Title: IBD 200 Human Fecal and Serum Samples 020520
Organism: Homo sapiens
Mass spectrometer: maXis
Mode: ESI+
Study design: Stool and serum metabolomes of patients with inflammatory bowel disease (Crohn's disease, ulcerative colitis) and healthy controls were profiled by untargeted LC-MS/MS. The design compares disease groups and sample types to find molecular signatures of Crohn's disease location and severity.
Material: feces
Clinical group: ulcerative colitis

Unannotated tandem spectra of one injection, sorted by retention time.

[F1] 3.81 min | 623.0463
[274.931, 5]; [289.943, 7]; [331.956, 7]; [333.950, 5]; [351.960, 9];
[393.971, 24]; [413.978, 12]; [415.973, 15]; [455.989, 15]; [457.984, 6];
[475.995, 21]; [477.989, 40]; [540.006, 100]; [541.011, 8]; [558.015, 28]

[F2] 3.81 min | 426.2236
[99.042, 33]; [111.043, 33]; [133.084, 46]; [331.179, 39]; [347.163, 29];
[393.212, 23]; [415.200, 22]; [423.205, 62]; [423.706, 100]; [424.211, 41]

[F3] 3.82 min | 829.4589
[181.019, 52]; [209.077, 100]

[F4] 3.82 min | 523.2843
[89.056, 27]; [89.088, 20]; [133.083, 62]; [137.060, 16]; [177.108, 19];
[243.126, 31]; [269.138, 17]; [283.153, 19]; [289.164, 15]; [349.180, 29];
[393.204, 15]; [447.062, 16]; [520.262, 100]; [520.767, 54]; [521.268, 28]

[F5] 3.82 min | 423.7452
[89.058, 100]; [129.050, 36]; [133.085, 59]; [217.111, 29]; [287.146, 44];
[347.165, 70]; [349.180, 35]; [365.153, 34]; [391.193, 35]; [419.227, 34]

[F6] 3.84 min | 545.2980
[87.043, 18]; [89.058, 45]; [133.086, 46]; [137.060, 14]; [155.065, 14];
[173.082, 16]; [217.105, 15]; [228.131, 12]; [261.127, 23]; [305.157, 13];
[369.194, 16]; [380.881, 13]; [444.247, 13]; [542.278, 100]; [542.781, 79];
[543.276, 32]; [543.346, 16]; [543.776, 32]

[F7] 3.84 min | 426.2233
[89.057, 55]; [122.064, 42]; [131.072, 36]; [133.083, 100]; [144.073, 52];
[355.192, 40]; [419.216, 41]; [423.206, 55]; [423.707, 50]

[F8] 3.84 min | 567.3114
[89.059, 76]; [133.086, 66]; [177.113, 44]; [393.216, 24]; [525.291, 23];
[547.732, 31]; [564.292, 100]; [564.793, 35]; [565.197, 22]

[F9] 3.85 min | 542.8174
[89.059, 45]; [133.086, 100]; [177.110, 59]; [243.121, 34]; [261.132, 67];
[287.148, 30]; [305.159, 76]; [349.189, 39]; [393.204, 64]; [437.235, 82];
[481.251, 35]

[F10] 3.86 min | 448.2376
[87.043, 20]; [89.060, 49]; [99.040, 20]; [133.084, 54]; [177.114, 20];
[208.102, 15]; [252.124, 17]; [305.157, 19]; [347.169, 17]; [391.199, 17];
[392.201, 17]; [393.205, 24]; [416.138, 16]; [435.217, 29]; [436.228, 16];
[445.216, 100]; [445.713, 49]; [446.218, 26]

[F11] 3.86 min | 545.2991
[89.058, 60]; [133.085, 81]; [151.097, 11]; [155.072, 16]; [173.082, 13];
[177.113, 33]; [195.122, 16]; [243.117, 10]; [285.134, 9]; [287.146, 18];
[305.152, 9]; [349.176, 11]; [393.212, 10]; [521.251, 10]; [542.273, 100];
[542.383, 10]; [542.776, 51]; [543.285, 30]

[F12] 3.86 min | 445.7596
[89.061, 51]; [99.041, 39]; [133.084, 100]; [143.066, 45]; [177.111, 73];
[260.112, 47]; [437.231, 60]
